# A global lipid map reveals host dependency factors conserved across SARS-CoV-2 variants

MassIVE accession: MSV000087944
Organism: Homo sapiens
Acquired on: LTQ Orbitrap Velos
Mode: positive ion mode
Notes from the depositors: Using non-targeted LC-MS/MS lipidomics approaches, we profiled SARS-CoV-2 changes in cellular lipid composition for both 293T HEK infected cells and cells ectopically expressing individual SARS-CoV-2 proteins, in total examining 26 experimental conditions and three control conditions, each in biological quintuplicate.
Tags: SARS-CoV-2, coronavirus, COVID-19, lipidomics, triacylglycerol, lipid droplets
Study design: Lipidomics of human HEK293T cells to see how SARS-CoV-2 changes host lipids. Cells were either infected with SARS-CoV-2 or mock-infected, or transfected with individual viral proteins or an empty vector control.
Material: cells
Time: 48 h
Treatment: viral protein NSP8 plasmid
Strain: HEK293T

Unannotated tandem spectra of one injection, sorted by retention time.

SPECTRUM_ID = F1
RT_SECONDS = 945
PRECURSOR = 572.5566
peak_mz	rel. int.
123.0428	0.084
135.1229	0.070
136.1266	0.110
137.1560	0.116
138.1153	0.059
149.1104	0.061
150.1330	0.105
151.0782	0.087
225.2050	0.384
226.2219	0.446
227.1833	0.206
255.2563	0.157
272.3300	1.000
273.3222	0.975
274.2968	0.478
498.5524	0.246
554.3146	0.108
555.2773	0.177

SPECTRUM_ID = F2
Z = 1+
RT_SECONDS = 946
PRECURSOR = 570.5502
peak_mz	rel. int.
121.0463	0.051
123.1327	0.066
135.0583	0.115
137.0716	0.051
149.1211	0.070
151.1535	0.028
153.0633	0.025
158.1968	0.038
163.1532	0.027
172.1609	0.045
207.1454	0.048
225.1612	0.446
254.2634	0.225
272.2865	1.000
328.3138	0.131
346.4265	0.020
496.5419	0.117
514.5814	0.027

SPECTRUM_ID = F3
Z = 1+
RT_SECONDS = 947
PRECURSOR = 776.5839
peak_mz	rel. int.
184.0276	0.357
494.4913	0.011
504.3726	0.451
522.3397	1.000
593.6088	0.029
717.4398	0.173
758.4922	0.066

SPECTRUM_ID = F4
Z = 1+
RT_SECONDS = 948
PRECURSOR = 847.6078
peak_mz	rel. int.
221.9865	0.408
283.0372	1.000
284.0289	0.233
285.0559	0.248
459.2709	0.232
506.2552	0.182
509.3499	0.813
563.5012	0.330
570.4623	0.220
604.4822	0.333
662.5956	0.231
746.5518	0.182
765.9422	0.196
788.8674	0.253
789.5452	0.392
819.9811	0.189
828.9045	0.355
829.7783	0.437

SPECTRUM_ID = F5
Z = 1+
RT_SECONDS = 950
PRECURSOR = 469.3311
peak_mz	rel. int.
111.0780	0.034
170.9272	0.037
226.1482	0.013
239.1190	0.019
283.8463	0.019
329.1685	1.000
348.3767	0.018
355.3895	0.016
370.3726	0.065
393.2608	0.014
397.3717	0.014
408.7985	0.015
419.4973	0.024
437.2299	0.024
448.2953	0.022
450.7733	0.049
451.4460	0.130
452.4870	0.069

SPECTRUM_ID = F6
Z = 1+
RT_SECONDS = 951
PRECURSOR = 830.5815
peak_mz	rel. int.
184.0526	0.202
433.3689	0.086
524.5895	0.101
532.4564	0.067
570.6717	0.475
571.6827	0.191
588.4191	0.086
645.6106	0.221
687.1098	0.060
689.6193	0.056
743.5369	1.000
744.3779	0.076
771.0062	0.103
771.7516	0.138
772.6405	0.125
773.8143	0.064
812.5128	0.442
813.6024	0.125

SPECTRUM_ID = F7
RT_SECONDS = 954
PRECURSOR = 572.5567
peak_mz	rel. int.
121.1083	0.073
123.1287	0.089
124.1238	0.053
135.1407	0.095
136.0938	0.069
137.1590	0.078
150.1546	0.070
225.2308	0.348
226.2272	0.420
254.2283	0.157
272.3322	0.795
273.3045	1.000
274.3145	0.331
330.4034	0.056
498.5822	0.180
516.6112	0.061
554.6603	0.061
555.5570	0.053

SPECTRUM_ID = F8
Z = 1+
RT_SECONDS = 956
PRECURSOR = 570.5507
peak_mz	rel. int.
121.1176	0.039
123.0737	0.073
135.1702	0.133
137.1190	0.052
150.1183	0.031
151.1991	0.073
153.1855	0.023
163.2067	0.027
172.1968	0.045
225.2332	0.381
226.2005	0.181
254.3039	0.204
272.2801	1.000
273.3398	0.571
329.3520	0.093
496.5829	0.067
497.5965	0.121
515.7475	0.022

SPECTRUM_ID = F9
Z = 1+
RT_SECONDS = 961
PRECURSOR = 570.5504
peak_mz	rel. int.
121.1285	0.056
123.0976	0.064
135.0412	0.102
137.1779	0.038
149.0649	0.059
151.1336	0.034
153.1413	0.031
163.1462	0.038
172.1565	0.030
207.1913	0.034
225.1210	0.449
254.2648	0.192
271.2636	0.066
272.2646	1.000
328.3182	0.135
496.5669	0.108
514.6257	0.031
553.5079	0.024

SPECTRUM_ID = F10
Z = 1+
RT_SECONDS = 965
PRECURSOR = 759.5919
peak_mz	rel. int.
184.0922	0.028
281.0866	0.038
399.4207	0.035
503.9595	0.034
572.5775	0.197
573.6368	0.030
574.5901	0.109
618.5064	0.391
619.5377	0.026
642.5817	0.027
699.5222	0.031
700.4724	0.139
701.6300	1.000
702.6509	0.038
715.5672	0.045
716.5112	0.403
717.4066	0.040
741.6447	0.080

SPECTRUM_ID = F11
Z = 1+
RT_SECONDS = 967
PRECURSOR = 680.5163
peak_mz	rel. int.
125.0006	0.011
184.0745	1.000
184.0994	0.014
185.0781	0.280
186.0789	0.131

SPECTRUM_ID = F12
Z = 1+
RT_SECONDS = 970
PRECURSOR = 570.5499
peak_mz	rel. int.
121.1430	0.065
123.1150	0.042
125.0365	0.030
135.0831	0.090
137.1110	0.045
149.1340	0.068
151.1721	0.031
153.0787	0.034
163.0593	0.039
172.2224	0.049
207.1773	0.031
225.1547	0.501
254.2746	0.241
271.2926	0.063
272.2735	1.000
328.3015	0.097
496.5196	0.138
514.5350	0.026

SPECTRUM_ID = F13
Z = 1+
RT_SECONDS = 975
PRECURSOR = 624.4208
peak_mz	rel. int.
254.0190	0.062
295.2156	0.092
312.3482	0.122
338.3735	0.070
339.3536	0.172
341.3569	0.052
344.4234	0.097
358.3604	0.061
523.7447	0.055
537.3704	1.000
563.2906	0.053
566.5659	0.220
567.4334	0.085
582.6661	0.054
591.5525	0.056
605.6817	0.178
606.7746	0.343
621.2574	0.055

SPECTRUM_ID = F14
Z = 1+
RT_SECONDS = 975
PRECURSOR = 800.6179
peak_mz	rel. int.
146.9827	0.449
184.0745	0.546
213.2685	0.036
307.0493	0.037
460.2472	0.045
513.2353	0.039
560.2064	0.057
570.5496	0.079
595.4774	0.254
604.2675	0.038
616.4990	0.036
617.4548	1.000
712.4932	0.174
713.4928	0.371
729.4531	0.040
741.4456	0.161
750.8056	0.054
789.5543	0.040

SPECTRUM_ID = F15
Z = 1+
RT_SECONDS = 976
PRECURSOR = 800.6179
peak_mz	rel. int.
184.0785	0.013
231.0606	0.054
459.3121	0.013
460.3425	0.040
461.3040	0.021
462.2911	0.013
511.3204	0.015
569.6628	0.011
570.6070	0.090
601.5573	0.024
617.4991	0.127
659.6924	0.019
712.4833	0.176
713.5117	0.164
739.7092	0.012
741.3886	1.000
742.0490	0.056
781.7458	0.018

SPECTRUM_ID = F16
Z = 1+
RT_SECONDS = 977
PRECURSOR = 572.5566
peak_mz	rel. int.
123.1301	0.080
135.0486	0.131
135.9988	0.089
137.1250	0.084
149.0750	0.072
150.1212	0.074
225.1653	0.473
226.1549	0.409
227.1942	0.085
254.2959	0.153
255.2964	0.257
272.2435	0.816
273.2463	1.000
274.2601	0.382
328.3668	0.086
329.3401	0.171
497.5107	0.107
498.5446	0.176

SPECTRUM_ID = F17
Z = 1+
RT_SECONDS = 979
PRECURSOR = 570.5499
peak_mz	rel. int.
121.1026	0.042
125.0550	0.020
135.0898	0.079
137.1768	0.041
143.1892	0.016
144.1889	0.019
150.1952	0.020
163.1927	0.034
164.1850	0.014
186.2394	0.020
207.1801	0.044
209.1004	0.015
225.1860	0.457
254.2854	0.220
272.3229	1.000
299.3564	0.020
328.3570	0.128
496.6626	0.109

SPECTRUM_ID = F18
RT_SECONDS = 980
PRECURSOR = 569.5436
peak_mz	rel. int.
121.0730	0.047
123.0100	0.055
135.0053	0.102
137.1185	0.102
149.0780	0.042
151.1517	0.050
153.1631	0.045
157.1196	0.051
162.9488	0.052
171.1825	0.041
207.1570	0.057
225.1587	0.457
253.1835	0.220
271.2383	1.000
272.2260	0.030
299.3392	0.028
327.2736	0.119
495.4921	0.153

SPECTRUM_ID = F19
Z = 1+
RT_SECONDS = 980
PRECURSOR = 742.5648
peak_mz	rel. int.
184.0083	0.530
353.2003	0.043
438.2125	0.036
535.5870	0.126
559.5972	0.037
569.9119	0.031
570.7019	0.114
601.6492	0.074
618.5383	0.151
655.6506	0.032
682.4382	0.065
683.4447	1.000
684.4325	0.053
686.9621	0.031
697.7778	0.033
699.5609	0.039
724.6125	0.090
725.4160	0.041

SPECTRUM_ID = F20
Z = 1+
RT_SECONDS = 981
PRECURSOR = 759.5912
peak_mz	rel. int.
184.2212	0.155
282.1737	0.095
433.1146	0.354
447.3949	0.152
451.3508	0.101
504.1406	0.123
587.4922	0.242
598.5393	0.118
618.3305	0.420
656.7098	0.148
672.3972	0.106
697.5564	0.129
699.4191	0.291
700.4682	0.820
701.5592	1.000
702.5101	0.151
716.4704	0.322
741.6604	0.297

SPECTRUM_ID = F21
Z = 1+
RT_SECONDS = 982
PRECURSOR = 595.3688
peak_mz	rel. int.
137.1100	0.064
283.1266	0.093
310.2749	0.064
311.1749	0.198
340.4174	0.095
355.3548	0.262
406.6866	0.067
464.4711	0.110
495.1765	0.089
505.3961	0.113
506.7969	0.065
527.2966	0.128
537.4210	0.128
551.4113	0.074
577.2785	1.000
577.9088	0.066
578.5305	0.239
579.8434	0.087

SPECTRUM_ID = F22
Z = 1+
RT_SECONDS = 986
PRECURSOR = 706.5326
peak_mz	rel. int.
125.0005	0.013
184.0458	0.011
184.0543	0.015
184.0745	1.000
185.0781	0.273
186.0788	0.128

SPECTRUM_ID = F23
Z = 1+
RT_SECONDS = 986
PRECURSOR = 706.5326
peak_mz	rel. int.
183.9877	1.000
184.9992	0.301
186.0033	0.127

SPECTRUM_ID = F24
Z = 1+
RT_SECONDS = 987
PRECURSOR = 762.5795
peak_mz	rel. int.
183.9813	0.282
409.4415	0.049
450.9499	0.059
476.4373	0.122
522.4466	0.104
550.3223	0.071
563.5505	0.198
577.5702	0.558
583.7314	0.049
603.6533	0.076
621.4904	1.000
691.7640	0.052
703.8679	0.178
704.6036	0.458
719.4672	0.066
743.9009	0.056
744.7066	0.266
745.5218	0.074

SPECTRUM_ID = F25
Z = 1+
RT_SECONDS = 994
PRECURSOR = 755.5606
peak_mz	rel. int.
109.1018	0.015
184.0745	1.000
185.0782	0.146
222.0148	0.042
229.2693	0.016
272.2960	0.022
288.2604	0.014
299.2612	0.018
320.1188	0.014
396.0040	0.025
432.7174	0.015
468.7122	0.016
514.2443	0.017
531.8307	0.025
570.5501	0.272
572.4715	0.016
755.5641	0.039

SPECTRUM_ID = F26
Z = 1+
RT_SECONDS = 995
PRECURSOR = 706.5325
peak_mz	rel. int.
125.0006	0.011
184.0746	1.000
184.1035	0.010
185.0782	0.266
186.0789	0.112

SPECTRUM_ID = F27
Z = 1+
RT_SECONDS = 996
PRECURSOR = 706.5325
peak_mz	rel. int.
184.0388	1.000
185.0361	0.302
186.0402	0.134
688.6033	0.010

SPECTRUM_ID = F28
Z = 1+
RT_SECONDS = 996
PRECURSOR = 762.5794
peak_mz	rel. int.
184.0031	0.135
337.2774	0.013
479.4839	0.013
550.3904	0.013
563.5015	0.019
576.3906	0.013
577.5197	0.085
579.6993	0.013
621.4718	1.000
642.4283	0.013
675.6100	0.023
701.5140	0.015
702.4507	0.025
703.4398	0.139
704.5712	0.044
732.0496	0.028
732.9983	0.030
744.5264	0.047

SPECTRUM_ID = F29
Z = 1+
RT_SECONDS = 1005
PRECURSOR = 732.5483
peak_mz	rel. int.
184.0380	1.000
185.0187	0.268
186.0194	0.125

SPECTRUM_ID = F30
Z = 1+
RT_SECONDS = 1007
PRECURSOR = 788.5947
peak_mz	rel. int.
171.8137	0.051
184.0744	1.000
185.0779	0.147
288.7056	0.054
311.9093	0.085
353.6973	0.069
412.7139	0.058
456.0319	0.054
476.3217	0.064
476.5074	0.063
501.1201	0.061
565.8402	0.063
577.5176	0.061
647.5572	0.091
687.0445	0.060
740.7526	0.064

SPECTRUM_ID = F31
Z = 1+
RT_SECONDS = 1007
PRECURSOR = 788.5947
peak_mz	rel. int.
184.1312	0.101
310.3263	0.036
477.2675	0.021
478.4827	0.032
577.6383	0.057
600.3624	0.028
603.5544	0.248
610.5413	0.044
647.5893	0.199
703.5327	0.022
728.6541	0.121
729.5084	0.162
730.5676	1.000
731.7304	0.028
745.6521	0.054
770.6404	0.149
771.7394	0.071
779.5021	0.025

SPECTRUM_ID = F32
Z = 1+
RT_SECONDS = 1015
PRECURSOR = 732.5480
peak_mz	rel. int.
184.0342	1.000
185.0394	0.280
186.0640	0.101
591.5721	0.011
673.5691	0.011

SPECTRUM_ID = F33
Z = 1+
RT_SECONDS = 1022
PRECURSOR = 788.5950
peak_mz	rel. int.
184.0019	0.154
399.3519	0.040
460.2488	0.056
503.0669	0.046
524.2075	0.035
535.5325	0.024
549.1887	0.022
575.4856	0.026
602.5455	0.041
603.6309	0.643
610.6766	0.030
647.4341	0.202
705.0305	0.042
714.4357	0.023
730.4937	1.000
731.1777	0.023
770.4605	0.054
771.6629	0.062

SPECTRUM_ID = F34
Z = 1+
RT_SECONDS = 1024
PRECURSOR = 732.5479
peak_mz	rel. int.
183.9873	1.000
184.9876	0.330
185.9924	0.122
482.3563	0.011

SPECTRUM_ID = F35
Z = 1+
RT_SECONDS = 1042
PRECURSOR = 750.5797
peak_mz	rel. int.
184.1273	0.183
390.3493	0.046
392.2366	0.145
429.2688	0.196
437.2712	0.141
478.3239	0.063
495.2173	0.087
565.6104	0.363
577.4985	0.100
609.4403	0.640
617.9185	0.046
646.5090	0.044
663.4092	0.052
691.4704	0.312
692.6236	1.000
707.2266	0.240
732.7087	0.177
733.4469	0.075

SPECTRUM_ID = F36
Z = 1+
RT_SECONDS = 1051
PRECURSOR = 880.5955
peak_mz	rel. int.
139.8225	0.042
173.9254	0.044
184.0742	0.389
192.1087	0.047
224.9829	0.045
262.8978	0.044
272.2409	0.043
348.3994	0.045
405.9655	0.046
465.2401	0.106
509.2089	0.093
615.6822	0.049
655.8833	0.047
793.4783	1.000
798.5017	0.046
802.2787	0.048
877.8856	0.053

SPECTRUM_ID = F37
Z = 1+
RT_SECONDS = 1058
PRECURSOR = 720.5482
peak_mz	rel. int.
125.0005	0.014
184.0540	0.019
184.0744	1.000
185.0780	0.272
186.0788	0.109
720.5479	0.064

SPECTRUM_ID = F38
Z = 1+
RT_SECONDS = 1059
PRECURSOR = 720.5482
peak_mz	rel. int.
184.0177	1.000
185.0081	0.297
185.9969	0.115
596.4659	0.039
702.4867	0.031

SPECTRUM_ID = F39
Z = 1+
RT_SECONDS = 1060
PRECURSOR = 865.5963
peak_mz	rel. int.
328.2556	0.035
581.3800	0.018
679.7321	0.171
680.6119	1.000
681.2596	0.027
682.6979	0.018
692.0217	0.018
693.9234	0.020
724.7238	0.021
748.7921	0.017
767.7388	0.019
780.7068	0.089
783.5370	0.016
805.6281	0.038
807.6989	0.021
845.6400	0.024
847.7349	0.102
848.7736	0.032

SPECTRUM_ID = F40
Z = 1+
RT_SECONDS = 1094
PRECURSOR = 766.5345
peak_mz	rel. int.
93.0705	0.033
95.0860	0.049
119.0863	0.029
121.1018	0.037
133.0865	0.035
135.1177	0.038
146.9826	1.000
184.0743	0.899
265.2520	0.028
266.2574	0.025
339.2914	0.080
340.2948	0.110
341.2976	0.069
439.2257	0.034
561.4908	0.422
583.4727	0.854
625.5135	0.252
707.4662	0.246

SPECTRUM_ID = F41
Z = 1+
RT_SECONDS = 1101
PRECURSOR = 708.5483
peak_mz	rel. int.
125.0006	0.010
184.0743	1.000
185.0779	0.252
186.0787	0.118
708.5441	0.012

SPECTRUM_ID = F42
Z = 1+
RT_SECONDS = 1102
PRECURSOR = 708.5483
peak_mz	rel. int.
184.0162	1.000
185.0347	0.294
186.0488	0.132

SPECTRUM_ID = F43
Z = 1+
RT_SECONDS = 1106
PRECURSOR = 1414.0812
peak_mz	rel. int.
706.5611	0.590
707.5591	1.000
708.5358	0.495
720.5859	0.083
721.5637	0.130
722.5439	0.077
889.5427	0.022
890.5796	0.044
891.5988	0.045
1354.1531	0.011
1355.0647	0.051

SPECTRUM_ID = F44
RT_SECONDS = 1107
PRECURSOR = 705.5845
peak_mz	rel. int.
125.0005	0.018
184.0743	1.000
185.0780	0.292
186.0785	0.121
187.8396	0.010
511.3842	0.012

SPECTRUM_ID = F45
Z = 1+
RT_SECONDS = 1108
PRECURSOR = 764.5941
peak_mz	rel. int.
184.0745	0.287
328.2778	0.011
482.2911	0.017
524.4298	0.035
526.3771	0.011
579.6672	0.057
592.6433	0.012
605.4287	0.011
623.4940	1.000
624.1360	0.052
705.7455	0.043
706.6197	0.342
734.4377	0.029
735.1630	0.018
746.6148	0.263

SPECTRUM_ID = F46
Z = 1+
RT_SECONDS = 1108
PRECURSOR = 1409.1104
peak_mz	rel. int.
685.6195	0.026
702.2349	0.015
703.5538	0.555
704.6070	0.025
706.5170	0.767
717.4968	0.030
720.5165	0.086
809.7124	0.011
830.5498	0.011
886.5220	0.018
887.9255	0.039
889.5148	1.000
1350.0977	0.015

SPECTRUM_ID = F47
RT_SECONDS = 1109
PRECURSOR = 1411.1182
peak_mz	rel. int.
686.8020	0.018
703.5901	0.488
704.5914	0.680
705.6049	0.406
706.5990	0.475
707.5883	0.813
708.6005	0.494
717.8141	0.020
718.7156	0.036
720.6237	0.043
721.7017	0.095
722.6000	0.045
887.7321	0.032
888.5460	0.060
889.5874	0.515
890.6428	1.000
891.5975	0.777
1352.1034	0.048

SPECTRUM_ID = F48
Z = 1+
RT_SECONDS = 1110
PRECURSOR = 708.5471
peak_mz	rel. int.
125.0006	0.012
184.0745	1.000
184.0982	0.025
185.0781	0.274
186.0788	0.123

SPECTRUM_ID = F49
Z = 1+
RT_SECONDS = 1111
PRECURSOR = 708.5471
peak_mz	rel. int.
184.0786	1.000
185.0663	0.318
186.0777	0.158
452.4547	0.011

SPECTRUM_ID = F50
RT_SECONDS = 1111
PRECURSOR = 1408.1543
peak_mz	rel. int.
367.2235	0.025
685.9797	0.018
686.6046	0.030
687.6929	0.022
702.9352	0.059
703.6395	0.580
704.5816	1.000
705.6254	0.521
717.7120	0.015
718.7075	0.030
719.6976	0.022
807.8220	0.032
885.7037	0.040
886.7526	0.298
887.6932	0.818
888.6458	0.532

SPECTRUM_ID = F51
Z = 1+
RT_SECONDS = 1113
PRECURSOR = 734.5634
peak_mz	rel. int.
184.0193	1.000
185.0433	0.281
186.0692	0.119

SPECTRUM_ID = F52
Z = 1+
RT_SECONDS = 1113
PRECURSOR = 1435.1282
peak_mz	rel. int.
685.6101	0.030
703.5126	0.631
717.5571	0.035
728.5500	0.022
729.6166	0.025
732.4891	0.919
733.1430	0.026
746.5422	0.101
835.6348	0.016
856.5804	0.014
886.5939	0.022
913.7682	0.015
914.9357	0.185
915.5966	1.000
1376.0657	0.017

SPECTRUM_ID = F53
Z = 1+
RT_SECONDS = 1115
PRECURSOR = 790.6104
peak_mz	rel. int.
184.0633	0.308
262.2689	0.084
478.4246	0.012
524.2939	0.035
579.6258	0.017
591.4678	0.038
603.6396	0.030
604.6131	0.039
605.5751	0.270
610.6096	0.197
612.5760	0.031
628.7188	0.062
649.5341	1.000
650.1905	0.018
731.4454	0.023
732.6155	0.539
747.4307	0.026
772.7468	0.018

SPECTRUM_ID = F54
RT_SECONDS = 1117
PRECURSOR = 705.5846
peak_mz	rel. int.
125.0003	0.013
184.0504	0.024
184.0745	1.000
185.0781	0.279
186.0790	0.112

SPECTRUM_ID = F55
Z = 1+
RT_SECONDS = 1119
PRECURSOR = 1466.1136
peak_mz	rel. int.
732.5731	0.625
733.5732	1.000
734.5422	0.548
746.5674	0.089
747.5718	0.146
748.5240	0.086
818.5739	0.013
915.6003	0.030
916.5848	0.066
917.5942	0.040
1406.3038	0.015
1407.0366	0.048

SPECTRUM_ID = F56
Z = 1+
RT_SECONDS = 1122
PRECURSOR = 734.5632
peak_mz	rel. int.
184.0798	1.000
185.0672	0.271
186.0680	0.142

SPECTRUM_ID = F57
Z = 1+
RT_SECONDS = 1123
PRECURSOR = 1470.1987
peak_mz	rel. int.
720.6132	0.026
732.5555	0.816
733.6966	0.018
734.6821	0.010
735.6058	0.010
736.6602	0.013
737.8585	0.063
738.6747	0.594
746.5729	0.098
752.5984	0.038
835.6525	0.014
856.6458	0.013
915.5336	1.000
916.4064	0.038
921.6765	0.021
1411.2585	0.014

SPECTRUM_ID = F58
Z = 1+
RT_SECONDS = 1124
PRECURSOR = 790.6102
peak_mz	rel. int.
184.0568	0.573
476.4428	0.010
522.3504	0.012
524.4332	0.075
591.6976	0.012
605.6663	0.071
610.5922	0.023
649.6450	0.112
732.5815	1.000

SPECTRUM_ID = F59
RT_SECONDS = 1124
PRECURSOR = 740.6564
peak_mz	rel. int.
125.0005	0.014
184.0509	0.015
184.0745	1.000
185.0781	0.258
186.0790	0.101

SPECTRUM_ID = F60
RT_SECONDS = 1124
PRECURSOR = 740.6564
peak_mz	rel. int.
184.0439	1.000
185.0620	0.258
186.0520	0.112
599.6339	0.057
721.9867	0.024
722.6682	0.168

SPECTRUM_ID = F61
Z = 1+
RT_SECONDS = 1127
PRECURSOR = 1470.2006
peak_mz	rel. int.
732.5824	0.488
733.5731	0.807
734.6226	0.409
737.6429	0.034
738.6829	0.429
739.6781	0.632
740.7129	0.308
746.6465	0.052
747.5814	0.106
748.6381	0.053
752.7926	0.021
914.9121	0.091
915.7186	0.502
916.6493	1.000
917.6145	0.721
918.6083	0.026
922.7872	0.022
1412.9569	0.031

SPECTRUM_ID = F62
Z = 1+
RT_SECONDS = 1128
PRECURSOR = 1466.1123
peak_mz	rel. int.
732.5193	0.595
733.5415	1.000
734.5281	0.543
746.5269	0.083
747.5679	0.151
748.6436	0.083
818.6514	0.014
857.6743	0.011
915.7572	0.038
916.7362	0.046
917.6877	0.039
1406.9167	0.060

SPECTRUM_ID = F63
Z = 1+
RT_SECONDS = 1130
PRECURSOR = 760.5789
peak_mz	rel. int.
125.0005	0.017
146.9825	0.018
184.0743	1.000
185.0779	0.236
186.0786	0.091
577.5663	0.135
701.5590	0.071

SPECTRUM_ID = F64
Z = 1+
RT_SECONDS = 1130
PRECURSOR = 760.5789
peak_mz	rel. int.
184.0476	0.847
185.0465	0.202
186.0506	0.066
523.3445	0.013
577.6209	0.038
701.5303	1.000
702.2651	0.022

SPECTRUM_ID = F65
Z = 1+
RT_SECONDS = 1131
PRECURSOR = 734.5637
peak_mz	rel. int.
184.0653	1.000
185.0800	0.288
186.0328	0.142
482.3984	0.037
497.5106	0.014

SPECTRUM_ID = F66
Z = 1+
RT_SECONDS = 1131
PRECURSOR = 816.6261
peak_mz	rel. int.
184.0500	0.026
560.5627	0.015
617.5604	0.010
631.6350	0.102
675.6238	0.110
756.8270	0.023
757.5350	0.037
758.5352	1.000
759.1757	0.011
770.6268	0.015
798.6641	0.013
799.7714	0.024

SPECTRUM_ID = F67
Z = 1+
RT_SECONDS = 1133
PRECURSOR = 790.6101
peak_mz	rel. int.
184.1356	0.064
604.9195	0.016
605.6025	0.188
648.1468	0.014
649.5595	1.000
650.2076	0.034
662.0100	0.011
731.5661	0.027
732.5865	0.193
747.6523	0.012

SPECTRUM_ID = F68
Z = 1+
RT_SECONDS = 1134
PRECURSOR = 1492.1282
peak_mz	rel. int.
732.6116	0.596
733.5978	0.793
734.6006	0.402
746.5915	0.078
747.5808	0.117
748.6150	0.074
758.0308	0.074
758.6349	0.506
759.6107	1.000
760.5909	0.515
772.5880	0.075
773.6113	0.121
774.6816	0.075
915.8094	0.029
916.7280	0.048
917.7841	0.037
943.7484	0.030
1433.1537	0.076

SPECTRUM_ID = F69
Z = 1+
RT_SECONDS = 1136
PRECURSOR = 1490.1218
peak_mz	rel. int.
731.9335	0.085
732.6010	0.811
746.5854	0.124
758.5446	1.000
772.5721	0.137
843.7157	0.016
882.5704	0.014
915.6035	0.043
941.5659	0.061
1431.0859	0.048

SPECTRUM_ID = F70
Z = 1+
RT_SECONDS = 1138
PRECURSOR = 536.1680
peak_mz	rel. int.
91.0579	0.033
149.0458	0.364
167.0565	0.214
221.0857	0.080
223.0650	0.101
225.0442	0.029
239.0965	0.082
281.0527	0.356
283.0318	0.011
297.0843	0.018
299.0635	1.000
326.9668	0.028
341.0197	0.051
344.9784	0.192
355.0722	0.022
359.0306	0.159
415.0391	0.421
503.1098	0.032

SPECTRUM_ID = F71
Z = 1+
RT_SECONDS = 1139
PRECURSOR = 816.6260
peak_mz	rel. int.
139.9248	0.050
141.0727	0.048
160.0260	0.056
167.1873	0.049
169.8428	0.048
184.0741	1.000
186.8524	0.060
207.8203	0.047
233.1198	0.053
325.9196	0.053
330.6982	0.060
454.2172	0.071
521.9688	0.052
533.3341	0.051
631.5621	0.222
675.5323	0.113
802.9435	0.055
807.1039	0.076

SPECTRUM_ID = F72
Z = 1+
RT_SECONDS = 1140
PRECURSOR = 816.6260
peak_mz	rel. int.
184.0497	0.030
476.4256	0.014
477.4105	0.023
631.5500	0.389
632.2123	0.030
633.5831	0.013
673.9626	0.024
675.7035	0.104
756.8517	0.046
757.6080	0.118
758.6185	1.000
771.4241	0.011
772.4617	0.017
773.6273	0.015

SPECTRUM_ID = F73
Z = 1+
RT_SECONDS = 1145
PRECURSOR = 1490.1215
peak_mz	rel. int.
732.5292	0.851
746.5291	0.122
758.5384	1.000
772.5447	0.128
843.5197	0.014
856.5635	0.013
915.4600	0.046
941.5659	0.059
1431.0225	0.053

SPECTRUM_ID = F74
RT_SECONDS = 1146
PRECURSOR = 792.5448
peak_mz	rel. int.
184.0604	0.056
605.6259	0.040
606.7274	0.053
607.6047	0.260
649.5690	0.075
650.5826	0.136
651.5677	1.000
